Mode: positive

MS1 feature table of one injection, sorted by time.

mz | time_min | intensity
627.548 | 16.36 | 2.6e1
760.770 | 16.36 | 1.5e1
557.467 | 16.36 | 1.1e1
630.602 | 16.37 | 4.1e1
139.991 | 16.37 | 3.3e1
527.534 | 16.37 | 1.8e1
182.965 | 16.37 | 1.4e1
701.681 | 16.37 | 1.3e1
413.274 | 16.38 | 3.4e1
563.529 | 16.38 | 3.4e1
621.435 | 16.38 | 2.6e1
547.490 | 16.38 | 2.4e1
659.621 | 16.38 | 2.4e1
597.511 | 16.38 | 1.7e1
509.475 | 16.38 | 1.5e1
185.114 | 16.38 | 1.3e1
821.565 | 16.38 | 1.1e1
562.535 | 16.39 | 4.9e1
638.646 | 16.39 | 4.5e1
700.660 | 16.39 | 3.2e1
714.689 | 16.39 | 2.0e1
112.086 | 16.39 | 1.6e1
469.917 | 16.39 | 1.1e1
595.593 | 16.40 | 4.0e1
569.588 | 16.40 | 2.6e1
671.625 | 16.40 | 1.8e1
487.355 | 16.40 | 1.6e1
690.670 | 16.41 | 4.0e1
522.506 | 16.41 | 3.7e1
229.143 | 16.41 | 3.1e1
716.697 | 16.41 | 2.7e1
430.914 | 16.41 | 2.1e1
653.684 | 16.41 | 1.9e1
393.291 | 16.41 | 9.1e0
581.580 | 16.41 | 4.4e1
674.643 | 16.41 | 4.3e1
508.478 | 16.41 | 2.9e1
498.496 | 16.41 | 2.4e1
520.478 | 16.41 | 2.4e1
515.355 | 16.41 | 2.2e1
673.651 | 16.41 | 1.9e1
641.586 | 16.41 | 1.8e1
731.733 | 16.41 | 1.6e1
355.276 | 16.41 | 1.4e1
518.461 | 16.41 | 1.3e1
747.747 | 16.41 | 1.1e1
613.659 | 16.41 | 9.1e0
658.622 | 16.42 | 4.6e1
555.570 | 16.42 | 3.3e1
399.317 | 16.42 | 2.8e1
496.484 | 16.42 | 2.7e1
559.504 | 16.42 | 1.6e1
624.640 | 16.43 | 5.1e1
538.532 | 16.43 | 4.9e1
670.613 | 16.43 | 3.8e1
139.988 | 16.43 | 2.9e1
691.682 | 16.43 | 2.5e1
720.714 | 16.43 | 2.3e1
521.475 | 16.43 | 1.9e1
742.711 | 16.43 | 1.6e1
554.422 | 16.43 | 1.5e1
500.527 | 16.43 | 1.4e1
556.563 | 16.44 | 2.7e1
359.234 | 16.44 | 1.3e1
591.554 | 16.45 | 3.8e1
577.543 | 16.45 | 3.7e1
601.539 | 16.45 | 2.9e1
611.631 | 16.45 | 2.6e1
506.467 | 16.45 | 2.1e1
484.485 | 16.45 | 1.7e1
662.664 | 16.46 | 4.5e1
621.611 | 16.46 | 3.9e1
583.592 | 16.46 | 3.1e1
575.524 | 16.46 | 2.3e1
443.337 | 16.46 | 2.2e1
301.152 | 16.46 | 1.9e1
514.528 | 16.46 | 1.6e1
519.461 | 16.46 | 1.4e1
393.299 | 16.46 | 1.3e1
185.115 | 16.46 | 1.2e1
526.537 | 16.46 | 4.3e1
584.609 | 16.46 | 2.6e1
430.906 | 16.46 | 2.1e1
145.958 | 16.46 | 1.7e1
927.235 | 16.46 | 1.0e1
642.588 | 16.47 | 4.0e1
553.550 | 16.47 | 3.7e1
674.661 | 16.47 | 3.4e1
703.687 | 16.47 | 1.5e1
715.204 | 16.47 | 1.3e1
644.602 | 16.48 | 4.5e1
595.582 | 16.48 | 3.9e1
649.635 | 16.48 | 3.5e1
637.659 | 16.48 | 2.3e1
655.579 | 16.48 | 1.7e1
105.956 | 16.48 | 1.1e1
607.593 | 16.49 | 4.3e1
603.549 | 16.49 | 3.3e1
129.990 | 16.49 | 3.1e1
626.557 | 16.49 | 2.8e1
